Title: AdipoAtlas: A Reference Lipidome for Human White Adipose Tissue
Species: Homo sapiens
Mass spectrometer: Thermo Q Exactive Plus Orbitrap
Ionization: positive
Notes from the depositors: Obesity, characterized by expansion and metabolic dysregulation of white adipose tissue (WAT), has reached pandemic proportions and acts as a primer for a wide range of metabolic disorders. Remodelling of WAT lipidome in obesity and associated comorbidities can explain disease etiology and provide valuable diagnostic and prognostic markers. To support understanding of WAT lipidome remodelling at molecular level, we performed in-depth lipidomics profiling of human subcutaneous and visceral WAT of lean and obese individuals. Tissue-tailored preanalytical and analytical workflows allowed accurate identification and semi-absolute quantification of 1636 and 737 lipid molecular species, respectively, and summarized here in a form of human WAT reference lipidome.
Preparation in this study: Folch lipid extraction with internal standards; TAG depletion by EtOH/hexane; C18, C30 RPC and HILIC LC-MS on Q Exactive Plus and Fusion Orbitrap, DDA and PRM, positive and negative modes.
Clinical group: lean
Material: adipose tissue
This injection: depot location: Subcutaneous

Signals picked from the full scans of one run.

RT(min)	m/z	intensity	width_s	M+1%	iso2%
0.04	215.089	6.5e5	8	-	-
0.04	214.095	6.4e5	6	-	-
0.04	216.094	4.9e5	3	-	-
0.04	215.087	4.4e5	3	-	-
0.04	153.077	3.4e5	5	-	-
0.05	163.098	2.3e6	6	8	-
0.05	179.093	6.7e5	6	-	-
0.05	167.000	6.2e5	4	-	-
0.05	155.129	5.1e5	8	-	-
0.05	165.077	5.1e5	9	-	-
0.05	162.006	5.0e5	2	-	-
0.05	184.144	3.6e5	3	-	-
0.05	156.077	3.3e5	6	-	-
0.05	164.118	3.1e5	6	-	-
0.05	168.998	2.9e5	2	-	-
0.05	154.134	2.6e5	6	-	-
0.05	168.150	2.5e5	3	-	-
0.06	203.032	1.0e6	3	-	-
0.06	157.170	8.2e5	3	-	-
0.06	151.012	7.6e5	4	-	-
0.06	183.149	7.3e5	3	-	-
0.06	179.129	5.8e5	12	-	-
0.06	205.028	4.0e5	3	-	-
0.06	169.145	3.8e5	11	-	-
0.06	208.181	2.6e5	3	-	-
0.06	324.217	2.5e5	4	-	-
0.06	155.118	8.1e5	3	-	-
0.06	184.181	7.9e5	2	-	-
0.06	180.124	5.5e5	13	-	-
0.06	237.946	2.3e5	3	-	-
0.07	153.113	2.1e6	12	8	-
0.07	152.118	5.0e5	12	-	-
0.07	185.165	4.1e5	2	-	-
0.07	158.092	3.9e5	9	-	-
0.07	160.987	3.0e5	3	-	-
0.07	157.134	2.4e5	4	-	-
0.08	413.778	4.5e5	5	-	-
0.08	415.776	3.4e5	4	-	-
0.08	411.780	3.0e5	4	-	-
0.09	162.969	2.1e6	8	-	-
0.09	164.967	1.0e6	10	-	-
0.09	167.129	9.4e5	13	-	-
0.09	178.109	9.0e5	16	-	-
0.09	167.093	4.4e5	11	-	-
0.09	219.135	3.9e5	12	-	-
0.10	192.124	9.6e5	12	11	-
0.10	194.140	5.7e5	13	-	-
0.10	181.145	3.2e5	12	-	-
0.11	158.978	9.2e5	6	-	-
0.11	188.093	3.1e5	6	-	-
0.11	297.942	2.4e5	25	-	-
0.12	206.140	4.5e5	12	-	-
0.12	217.119	4.4e5	17	-	-
0.12	229.120	2.5e5	12	-	-
0.12	201.072	1.2e6	26	-	-
0.13	163.967	2.6e5	26	-	-
0.14	163.098	1.7e6	11	-	-
0.16	199.039	2.6e6	7	-	-
0.16	203.995	1.6e6	16	-	-
0.16	183.061	1.6e6	15	8	-
0.16	210.058	1.1e6	13	-	-
0.16	205.994	6.9e5	7	9	-
0.16	320.958	4.9e5	23	14	42
0.16	167.048	2.5e5	27	-	-
0.17	223.096	4.1e5	7	18	-
0.18	161.968	1.3e6	17	-	-
0.18	177.055	7.9e5	30	-	-
0.18	214.095	3.0e5	25	-	-
0.20	205.994	6.6e5	5	-	-
0.21	218.009	7.4e5	18	-	-
0.21	163.133	3.3e5	31	-	-
0.21	159.016	2.9e5	25	-	-
0.22	199.188	8.3e5	34	-	-
0.22	213.019	3.1e5	5	-	-
0.23	177.981	2.4e6	19	-	-
0.23	160.970	4.0e5	27	14	-
0.23	214.084	4.0e5	20	-	-
0.24	198.996	2.5e5	10	-	-
0.25	176.023	1.1e6	14	-	-
0.25	171.149	6.3e5	34	-	-
0.26	158.154	1.2e6	19	-	-
0.26	202.000	1.1e6	27	4	-
0.26	199.006	2.8e5	22	-	-
0.26	166.052	2.3e5	24	-	-
0.27	198.997	2.4e5	12	-	-
0.28	165.965	2.5e5	24	18	-
0.30	176.983	1.2e6	12	-	-
0.30	160.973	3.8e5	27	-	-
0.31	163.968	3.7e5	25	-	-
0.31	201.002	2.9e5	6	-	-
0.33	193.986	6.9e5	25	-	-
0.33	184.144	2.8e5	25	-	-
0.33	186.112	2.6e5	29	-	-
0.34	202.994	2.4e6	19	-	-
0.34	165.051	1.7e6	21	-	-
0.34	183.061	1.7e6	10	16	19
0.34	210.058	9.8e5	20	-	-
0.34	205.994	6.8e5	13	-	-
0.34	174.957	4.0e5	19	-	-
0.34	315.964	3.0e5	23	-	-
0.34	205.048	2.7e5	29	-	-
0.34	206.992	2.4e5	21	-	-
0.37	176.023	1.0e6	7	-	-
0.37	198.996	2.4e5	10	-	-
0.38	201.002	2.7e5	3	12	-
0.39	212.074	1.7e6	26	-	-
0.41	201.002	2.8e5	5	-	-
0.42	153.113	1.9e6	5	-	-
0.42	165.113	1.6e6	5	-	-
0.42	161.082	5.8e5	3	-	-
0.42	206.140	4.6e5	4	-	-
0.42	228.069	4.6e5	12	-	-
0.42	204.124	4.5e5	7	-	-
0.42	175.098	4.2e5	2	-	-
0.42	235.012	3.6e5	20	-	-
0.42	183.088	2.4e5	9	-	-
0.43	170.129	2.9e5	24	-	-
0.43	298.347	2.4e5	26	-	-
0.44	165.051	1.5e6	8	-	-
0.44	204.994	5.2e5	28	-	-
0.45	214.085	2.3e5	9	-	-
0.46	214.084	2.6e5	12	-	-
0.49	165.048	3.4e5	5	-	-
0.49	202.013	3.3e5	7	-	-
0.50	215.978	1.8e6	5	11	11
0.50	529.230	1.3e6	6	27	19
0.50	440.267	8.1e5	6	23	-
0.50	497.257	6.7e5	5	-	-
0.50	243.117	4.8e5	7	17	-
0.50	184.003	4.8e5	6	-	-
0.50	233.005	4.4e5	6	-	-
0.50	203.971	4.3e5	6	-	-
0.50	320.316	3.6e5	5	23	-
0.50	269.041	3.2e5	6	-	-
0.50	201.976	1.2e6	6	-	-
0.50	372.241	4.3e5	5	18	64
0.50	250.992	2.5e5	6	-	-
0.50	421.223	2.4e5	5	-	-
0.51	416.267	1.5e6	5	21	5
0.51	336.311	1.1e6	5	19	-
0.51	488.325	7.3e5	5	25	-
0.51	364.342	6.1e5	5	21	-
0.51	292.284	5.4e5	6	20	-
0.51	354.239	4.5e5	5	18	-
0.51	319.284	4.5e5	6	26	-
0.51	275.258	4.3e5	6	20	-
0.51	355.215	3.2e5	5	19	-
0.51	547.240	2.9e5	6	29	-
0.51	230.059	2.8e5	5	-	-
0.51	400.273	2.6e5	6	24	-
0.52	460.294	1.5e6	5	23	-
0.52	504.320	8.1e5	6	-	-
0.52	444.299	7.3e5	6	24	-
0.52	372.220	6.7e5	5	18	-
0.52	358.204	4.5e5	5	18	-
0.52	532.352	3.6e5	5	30	-
0.52	515.268	3.6e5	5	-	-
0.52	169.086	3.4e5	5	-	-
0.52	355.194	2.9e5	5	23	-
0.53	213.033	1.6e6	5	9	7
0.54	492.324	7.2e5	5	28	-
0.54	475.297	5.3e5	4	-	-
0.54	390.267	2.4e5	3	-	-
0.55	548.347	2.6e5	5	-	-
0.57	925.805	5.0e5	3	-	-
0.57	890.781	5.0e5	3	-	-
0.57	863.790	4.0e5	2	-	-
0.57	721.507	3.5e5	2	-	-
0.57	816.708	3.2e5	3	69	-
0.57	864.765	3.2e5	3	55	-
0.57	683.601	2.9e5	3	-	-
0.57	886.786	2.6e5	2	-	-
0.57	664.588	2.6e5	2	-	-
0.57	861.774	2.4e5	2	-	-
0.58	708.512	2.5e6	5	44	-
0.58	565.316	6.6e5	3	34	-
0.58	928.834	4.8e5	3	62	-
0.58	512.416	3.9e5	3	-	-
0.58	736.543	3.5e5	2	-	-
0.58	768.708	3.2e5	2	-	-
0.58	738.661	3.2e5	3	-	-
0.58	765.680	2.6e5	3	-	-
0.59	391.745	8.2e5	2	-	-
0.59	521.658	6.7e5	3	143	-
0.59	616.385	5.8e5	2	-	-
0.59	628.195	3.6e5	3	-	-
0.60	1108.846	2.3e6	4	79	-
0.60	498.804	8.8e5	2	-	-
0.60	640.393	8.7e5	3	-	-
0.61	423.326	2.2e6	9	-	-
0.61	564.397	2.0e6	10	-	-
0.61	583.378	1.9e6	3	-	-
0.62	674.463	2.8e6	7	-	-
0.62	174.957	2.0e6	8	-	-
0.62	516.441	1.8e6	9	-	-
0.62	569.431	1.5e6	8	-	-
0.62	935.644	1.2e6	6	-	-
0.62	431.316	1.0e6	5	-	-
0.63	630.619	2.4e6	7	-	-
0.63	378.285	2.3e6	9	-	-
0.63	289.237	2.2e6	8	-	-
0.63	311.258	2.1e6	7	-	-
0.63	371.316	2.1e6	8	-	-
0.63	518.457	2.1e6	9	-	-
0.63	433.331	2.0e6	7	-	-
0.63	870.754	1.9e6	8	69	-
0.63	646.613	1.8e6	8	-	-
0.63	554.478	1.7e6	5	-	-
0.63	289.216	1.7e6	8	-	-
0.63	409.310	1.7e6	7	-	-
0.63	521.457	1.7e6	5	-	-
0.63	536.504	1.5e6	8	-	-
0.63	334.311	1.5e6	7	-	-
0.63	896.770	1.4e6	5	-	-
0.63	269.248	1.4e6	8	-	-
0.63	601.519	1.3e6	5	-	-
0.63	468.441	1.3e6	2	-	-
0.63	716.473	1.2e6	6	-	-
0.63	620.634	1.2e6	7	-	-
0.63	334.259	1.2e6	5	-	-
0.63	662.572	1.1e6	5	-	-
0.63	406.317	1.1e6	5	-	-
0.63	383.331	1.1e6	5	-	-
0.63	764.676	1.1e6	5	-	-
0.63	1000.789	9.6e5	4	-	-
0.63	361.222	9.4e5	4	-	-
0.63	790.692	9.3e5	4	-	-
0.63	311.295	9.2e5	3	-	-
0.63	389.254	8.6e5	3	-	-
0.63	634.651	2.4e6	7	49	-
0.63	343.154	2.3e6	8	-	-
0.63	312.160	2.2e6	7	-	-
0.63	287.237	2.1e6	7	-	-
0.63	366.373	1.9e6	8	-	-
0.63	419.315	1.9e6	7	-	-
0.63	277.180	1.8e6	7	-	-
0.63	547.473	1.6e6	6	-	-
0.63	558.510	1.5e6	4	-	-
0.63	349.237	1.5e6	6	-	-
0.63	312.326	1.4e6	9	-	-
0.63	392.373	1.4e6	5	-	-
0.63	321.243	1.4e6	3	-	-
0.63	285.242	1.4e6	5	-	-
0.63	551.504	1.3e6	4	-	-
0.63	550.556	1.3e6	5	-	-
0.63	805.707	1.3e6	3	-	-
0.63	660.557	1.3e6	5	-	-
0.63	151.112	1.2e6	10	-	-
0.63	256.227	1.2e6	11	-	-
0.63	931.852	1.2e6	5	-	-
0.63	360.181	9.8e5	8	-	-
0.63	516.259	9.6e5	3	-	-
0.63	860.770	9.5e5	5	-	-
0.63	225.185	9.1e5	3	-	-
0.64	520.509	2.4e6	7	-	-
0.64	634.541	2.2e6	7	52	-
0.64	447.384	2.2e6	6	-	-
0.64	223.133	2.0e6	8	-	-
0.64	249.185	1.9e6	7	-	-
0.64	323.222	1.9e6	7	-	-
0.64	376.306	1.8e6	9	-	-
0.64	682.599	1.7e6	6	-	-
0.64	862.786	1.7e6	6	-	-
0.64	664.660	1.7e6	8	-	-
0.64	406.353	1.6e6	9	-	-
0.64	606.544	1.6e6	7	-	-
0.64	307.263	1.5e6	8	-	-
0.64	191.180	1.5e6	8	-	-
0.64	617.512	1.3e6	5	-	-
0.64	314.269	1.2e6	6	-	-
0.64	226.123	1.2e6	6	-	-
0.64	319.227	1.1e6	8	-	-
0.64	172.116	1.1e6	6	-	-
0.65	165.051	2.2e6	8	-	-
0.65	354.337	2.1e6	9	-	-
0.65	251.164	1.8e6	8	-	-
0.65	924.802	1.7e6	5	-	-
0.65	273.221	1.4e6	8	-	-
0.65	337.274	1.4e6	6	-	-
0.65	486.479	1.4e6	8	-	-
0.65	796.740	1.4e6	6	-	-
0.65	926.817	1.2e6	5	-	-
0.65	326.305	1.0e6	4	-	-
0.65	888.802	9.1e5	5	-	-
0.65	724.966	8.9e5	5	92	-
0.66	434.245	2.5e6	7	-	-
0.66	255.232	2.0e6	8	-	-
0.66	436.400	1.7e6	9	-	-
0.66	181.122	1.7e6	8	-	-
0.66	930.848	1.6e6	6	-	-
0.66	211.054	1.4e6	7	-	-
0.66	287.147	1.4e6	7	-	-
0.66	306.264	1.4e6	8	-	-
0.66	283.263	1.3e6	5	-	-
0.66	301.216	1.3e6	9	-	-
0.66	400.306	1.3e6	9	-	-
0.66	331.002	1.3e6	4	-	-
0.66	175.148	1.3e6	6	-	-
0.66	185.117	1.2e6	7	-	-
0.66	340.285	1.2e6	9	-	-
0.66	337.314	1.1e6	6	-	-
0.66	291.232	1.1e6	5	-	-
0.66	229.144	1.1e6	6	-	-
0.66	283.149	1.0e6	5	-	-
0.66	417.369	9.2e5	6	-	-
0.67	354.300	2.7e6	8	-	-
0.67	284.295	2.6e6	7	-	-
0.67	593.414	2.4e6	8	-	-
0.67	239.128	2.1e6	8	-	-
0.67	292.285	2.0e6	8	-	-
0.67	934.640	1.8e6	8	-	-
0.67	340.357	1.6e6	9	-	-
0.67	273.185	1.5e6	7	-	-
0.67	256.264	1.4e6	8	-	-
0.67	335.279	1.4e6	10	-	-
0.67	253.144	1.4e6	7	-	-
0.67	295.227	1.3e6	6	-	-
0.67	169.122	1.2e6	8	-	-
0.67	303.290	1.2e6	7	-	-
0.67	423.246	1.0e6	9	-	-
0.68	333.300	2.5e6	9	-	-
0.68	867.526	2.5e6	8	65	-
0.68	465.450	2.4e6	8	-	-
0.68	372.275	2.2e6	7	-	-
0.68	303.232	2.2e6	7	-	-
0.68	280.264	2.2e6	13	-	-
0.68	235.169	1.8e6	9	-	-
0.68	404.350	1.8e6	7	-	-
0.68	355.245	1.8e6	5	-	-
0.68	270.243	1.7e6	11	-	-
0.68	344.243	1.6e6	7	-	-
0.68	360.238	1.6e6	8	-	-
0.68	526.361	1.6e6	6	-	-
0.68	195.138	1.6e6	7	-	-
0.68	592.406	1.5e6	7	-	-
0.68	429.319	1.5e6	8	-	-
0.68	279.232	1.4e6	8	-	-
0.68	237.149	1.4e6	6	-	-
0.68	255.196	1.2e6	8	-	-
0.68	287.201	1.2e6	8	-	-
0.68	509.468	1.1e6	11	-	-
0.68	699.472	1.1e6	3	-	-
0.68	295.191	1.1e6	6	-	-
0.68	882.569	1.1e6	5	-	-
0.68	366.285	9.6e5	6	-	-
0.69	155.047	2.8e6	8	-	-
0.69	211.169	2.7e6	9	-	-
0.69	209.154	2.4e6	9	-	-
0.69	172.097	2.3e6	11	-	-
0.69	351.294	2.1e6	7	-	-
0.69	322.295	2.1e6	8	-	-
0.69	325.201	2.1e6	8	-	-
0.69	370.295	2.1e6	8	-	-
0.69	237.185	2.0e6	8	-	-
0.69	521.335	2.0e6	5	-	-
0.69	225.196	2.0e6	9	-	-
0.69	471.329	1.8e6	6	-	-
0.69	399.251	1.7e6	8	-	-
0.69	494.369	1.7e6	8	-	-
0.69	583.377	1.6e6	6	-	-
0.69	261.243	1.6e6	8	-	-
0.69	310.209	1.5e6	8	-	-
0.69	239.085	1.4e6	4	-	-
0.69	223.169	1.4e6	10	-	-
0.69	207.138	1.3e6	6	-	-
0.69	312.165	1.2e6	6	-	-
0.69	538.395	1.2e6	8	-	-
0.69	385.292	9.9e5	6	-	-
0.69	249.206	2.7e6	9	-	-
0.69	281.138	2.7e6	8	-	-
0.69	450.379	2.5e6	8	-	-
0.69	659.333	2.4e6	7	-	-
0.69	458.348	2.3e6	7	-	-
0.69	610.416	2.3e6	13	-	-
0.69	245.111	2.2e6	9	-	-
0.69	264.253	2.1e6	7	-	-
0.69	167.107	2.0e6	8	-	-
0.69	364.342	2.0e6	9	-	-
0.69	155.107	2.0e6	6	-	-
0.69	253.180	1.9e6	8	-	-
0.69	296.259	1.8e6	10	-	-
0.69	225.149	1.8e6	7	-	-
0.69	305.269	1.8e6	9	-	-
0.69	271.206	1.7e6	6	-	-
0.69	428.366	1.6e6	7	-	-
0.69	425.287	1.5e6	5	-	-
0.69	460.255	1.4e6	9	-	-
0.69	444.332	1.4e6	8	-	-
0.69	227.128	1.4e6	8	-	-
0.69	233.211	1.3e6	3	-	-
0.69	153.091	1.3e6	6	-	-
0.69	200.128	1.2e6	6	-	-
0.69	206.079	1.1e6	5	-	-
0.69	197.154	1.1e6	7	-	-
0.69	230.175	9.3e5	4	-	-
0.70	554.390	2.6e6	7	-	-
0.70	211.133	2.3e6	8	-	-
0.70	473.265	2.3e6	7	-	-
0.70	330.264	2.2e6	13	-	-
0.70	358.259	1.9e6	9	-	-
